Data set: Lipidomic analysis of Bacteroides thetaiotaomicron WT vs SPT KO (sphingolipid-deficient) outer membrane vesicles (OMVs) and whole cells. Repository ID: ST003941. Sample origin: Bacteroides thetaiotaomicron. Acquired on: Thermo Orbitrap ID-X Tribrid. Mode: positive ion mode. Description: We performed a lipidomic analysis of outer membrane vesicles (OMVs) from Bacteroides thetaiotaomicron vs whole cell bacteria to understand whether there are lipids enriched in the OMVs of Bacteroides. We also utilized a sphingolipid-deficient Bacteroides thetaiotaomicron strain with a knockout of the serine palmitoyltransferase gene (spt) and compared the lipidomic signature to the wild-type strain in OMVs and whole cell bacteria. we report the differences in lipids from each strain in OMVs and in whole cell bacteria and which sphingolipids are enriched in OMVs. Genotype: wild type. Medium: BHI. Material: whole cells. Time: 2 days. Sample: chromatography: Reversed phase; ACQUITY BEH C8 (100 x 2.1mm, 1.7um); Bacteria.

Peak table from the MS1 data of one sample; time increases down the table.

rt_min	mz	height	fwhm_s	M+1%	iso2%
7.71	824.398	1.4e5	4	37	-
7.71	1316.377	1.4e5	2	-	-
7.71	1308.929	1.3e5	2	-	-
7.71	1322.957	1.2e5	2	-	-
7.71	1009.673	1.1e5	3	-	-
7.71	1364.910	9.9e4	3	-	-
7.71	688.939	9.7e4	2	-	-
7.71	1367.921	9.1e4	4	-	-
7.71	1375.397	8.2e4	3	133	-
7.71	1009.643	8.1e4	3	-	-
7.71	749.402	8.0e4	4	95	-
7.71	1037.619	7.8e4	3	166	-
7.71	860.369	7.3e4	2	-	-
7.71	908.323	7.2e4	5	-	-
7.71	998.150	7.1e4	2	116	-
7.71	1317.415	6.5e4	2	-	-
7.72	995.141	3.6e5	2	86	-
7.72	684.410	3.4e5	3	79	-
7.72	677.416	3.2e5	3	80	-
7.72	695.401	3.1e5	3	94	-
7.72	1309.860	2.8e5	2	95	29
7.72	664.528	2.2e5	9	-	-
7.72	1301.877	2.0e5	2	133	-
7.72	1331.842	1.6e5	2	86	-
7.72	1390.431	1.6e5	2	-	-
7.72	1323.858	1.5e5	2	110	-
7.72	1379.440	1.4e5	2	-	-
7.72	1304.884	1.3e5	2	159	-
7.72	1335.352	1.3e5	2	-	-
7.72	1057.672	1.2e5	5	184	-
7.72	1310.361	1.2e5	2	233	-
7.72	998.683	1.1e5	2	161	-
7.72	992.134	1.1e5	2	144	-
7.72	1420.398	1.1e5	2	-	-
7.72	600.520	9.6e4	4	-	-
7.72	1282.904	9.0e4	2	129	-
7.72	715.408	8.9e4	2	-	-
7.72	742.896	8.7e4	3	-	-
7.72	1420.897	8.0e4	2	-	-
7.72	639.494	7.8e4	5	-	-
7.72	1309.430	7.2e4	2	-	-
7.72	1365.410	7.1e4	2	-	-
7.72	922.339	5.8e4	7	-	-
7.73	754.477	2.8e5	5	93	-
7.73	810.382	2.5e5	4	38	-
7.73	698.475	2.5e5	3	60	-
7.73	818.381	2.3e5	4	-	-
7.73	1072.204	1.9e5	2	114	-
7.73	674.909	1.6e5	3	-	-
7.73	356.681	1.3e5	6	-	-
7.73	1083.194	1.2e5	4	105	-
7.73	1469.999	1.2e5	4	75	-
7.73	708.401	1.2e5	2	-	-
7.73	1401.422	1.1e5	2	117	-
7.73	886.368	1.1e5	3	-	-
7.73	762.459	1.1e5	5	76	-
7.73	711.911	1.0e5	3	-	-
7.73	1046.681	1.0e5	5	160	-
7.73	379.249	9.5e4	3	-	-
7.73	1080.186	9.2e4	3	-	-
7.73	1094.687	9.0e4	4	-	-
7.73	1091.177	8.8e4	4	110	-
7.73	1349.383	8.1e4	3	-	-
7.73	795.502	8.0e4	5	-	-
7.73	535.472	8.0e4	4	-	-
7.73	745.402	7.0e4	3	-	-
7.73	1344.938	6.2e4	4	-	-
7.73	1395.373	5.9e4	3	-	-
7.73	271.227	2.8e5	4	-	-
7.73	783.456	1.3e5	6	100	-
7.73	1061.213	1.3e5	3	155	-
7.73	772.462	1.0e5	7	76	-
7.73	1076.645	8.6e4	2	-	-
7.73	1486.966	7.4e4	4	-	-
7.74	856.529	1.6e5	4	66	-
7.74	765.468	1.4e5	7	74	-
7.74	1474.944	5.9e4	3	-	-
7.74	584.488	5.3e4	2	-	-
7.75	552.536	2.6e5	4	46	-
7.75	918.499	2.3e5	4	40	-
7.75	831.539	1.5e5	2	58	-
7.75	838.989	1.3e5	2	87	-
7.75	485.420	1.3e5	7	31	-
7.75	827.998	1.0e5	3	158	-
7.75	1145.725	9.2e4	4	146	-
7.75	1079.654	7.1e4	5	-	-
7.75	843.032	6.5e4	2	-	-
7.75	1165.200	6.3e4	3	-	-
7.75	817.007	2.7e5	3	93	-
7.75	285.242	2.4e5	6	20	-
7.75	1440.937	2.0e5	5	92	42
7.75	835.981	1.3e5	3	64	-
7.75	824.457	1.3e5	5	70	-
7.75	980.470	1.2e5	7	67	-
7.75	965.423	1.2e5	5	51	-
7.75	813.467	1.1e5	3	117	-
7.75	1142.686	1.1e5	3	-	-
7.75	994.485	9.1e4	2	-	-
7.75	842.443	9.0e4	3	-	-
7.75	1156.715	8.8e4	3	98	-
7.75	1134.734	8.6e4	3	118	-
7.75	1139.176	6.4e4	3	100	-
7.75	1069.665	5.9e4	2	-	-
7.75	1150.167	5.5e4	3	110	-
7.76	728.955	3.3e5	5	90	-
7.76	889.436	3.3e5	5	46	21
7.76	685.548	1.8e5	2	35	-
7.76	757.931	1.5e5	4	70	-
7.76	1462.919	1.2e5	5	77	-
7.76	740.448	1.2e5	4	-	-
7.76	821.951	1.1e5	3	-	-
7.76	1456.902	1.0e5	7	125	45
7.76	1131.193	1.0e5	2	94	-
7.76	1284.924	9.9e4	4	82	-
7.76	750.937	7.9e4	6	-	-
7.76	1154.711	7.4e4	2	-	-
7.76	880.486	6.9e4	3	-	-
7.76	932.515	6.7e4	4	-	-
7.76	1143.188	6.6e4	2	-	-
7.76	1478.885	6.5e4	4	120	-
7.76	714.468	6.3e4	2	-	-
7.76	971.440	5.6e4	2	-	-
7.76	645.524	3.1e5	3	26	-
7.76	768.922	1.6e5	4	88	-
7.76	802.476	1.3e5	3	111	-
7.76	903.452	1.3e5	5	58	-
7.76	650.951	1.2e5	4	-	-
7.76	710.488	1.2e5	8	-	-
7.76	243.196	9.3e4	2	-	-
7.76	1120.202	8.6e4	3	103	-
7.76	957.424	8.5e4	4	47	-
7.76	829.001	7.4e4	3	-	-
7.77	827.466	2.9e5	6	41	16
7.77	299.258	1.8e5	3	-	-
7.77	951.407	1.7e5	5	51	-
7.77	669.924	6.1e4	5	-	-
7.77	842.945	6.0e4	5	-	-
7.77	525.452	5.3e4	4	-	-
7.78	583.470	2.2e5	3	41	-
7.78	739.946	1.5e5	6	-	-
7.78	723.565	1.5e5	2	41	-
7.78	600.568	1.4e5	2	37	-
7.78	560.489	1.2e5	5	35	-
7.78	706.502	6.6e4	4	-	-
7.78	313.274	6.2e4	4	-	-
7.78	906.427	6.0e4	7	-	-
7.78	795.502	5.2e4	4	-	-
7.78	565.444	3.2e5	3	29	-
7.78	368.389	1.8e5	2	-	-
7.78	580.470	9.7e4	6	-	-
7.78	1106.003	9.2e4	2	94	-
7.79	1048.909	2.2e5	3	58	29
7.79	662.500	1.7e5	3	40	-
7.80	523.376	1.5e5	3	31	-
7.80	257.211	1.5e5	5	-	-
7.80	991.815	1.4e5	3	78	-
7.80	606.449	1.7e5	3	41	-
7.80	925.711	1.2e5	3	65	-
7.80	578.513	6.3e4	5	-	-
7.80	670.425	5.3e4	2	-	-
7.81	795.400	1.2e5	3	62	-
7.81	691.539	7.4e4	6	46	-
7.81	747.445	6.8e4	4	65	-
7.81	651.453	6.7e4	5	50	-
7.81	739.446	6.7e4	2	-	-
7.81	750.419	6.0e4	3	-	-
7.82	733.429	2.6e5	3	-	-
7.82	671.458	2.3e5	3	39	-
7.82	730.463	2.3e5	4	39	-
7.82	746.428	2.2e5	5	30	-
7.82	737.544	1.2e5	3	46	-
7.82	801.417	9.9e4	4	42	-
7.82	809.415	8.9e4	3	52	-
7.82	863.387	7.4e4	2	-	-
7.82	752.445	6.3e4	4	-	-
7.82	743.445	5.9e4	5	101	-
7.82	837.388	5.5e4	2	-	-
7.82	611.365	5.2e4	2	-	-
7.83	619.466	1.2e5	6	-	-
7.83	768.410	1.1e5	5	35	-
7.84	982.805	1.1e5	4	62	-
7.84	677.523	7.7e4	6	-	-
7.84	260.959	5.3e4	11	-	-
7.84	734.534	6.0e4	5	-	-
7.86	569.418	2.0e5	5	40	-
7.86	684.458	7.7e4	4	46	-
7.86	450.873	7.0e4	9	-	-
7.86	282.204	1.2e5	10	-	-
7.86	358.891	6.3e4	10	-	-
7.86	352.925	6.1e4	9	-	-
7.87	859.606	1.1e5	8	61	-
7.87	605.475	8.4e4	5	-	-
7.87	282.905	8.3e4	11	-	-
7.87	288.922	6.9e4	9	-	-
7.87	469.329	6.1e4	9	37	-
7.88	400.879	1.5e5	9	-	-
7.88	310.936	1.1e5	10	-	-
7.88	414.895	8.8e4	10	-	-
7.88	619.491	8.7e4	6	-	-
7.88	406.896	7.9e4	7	-	-
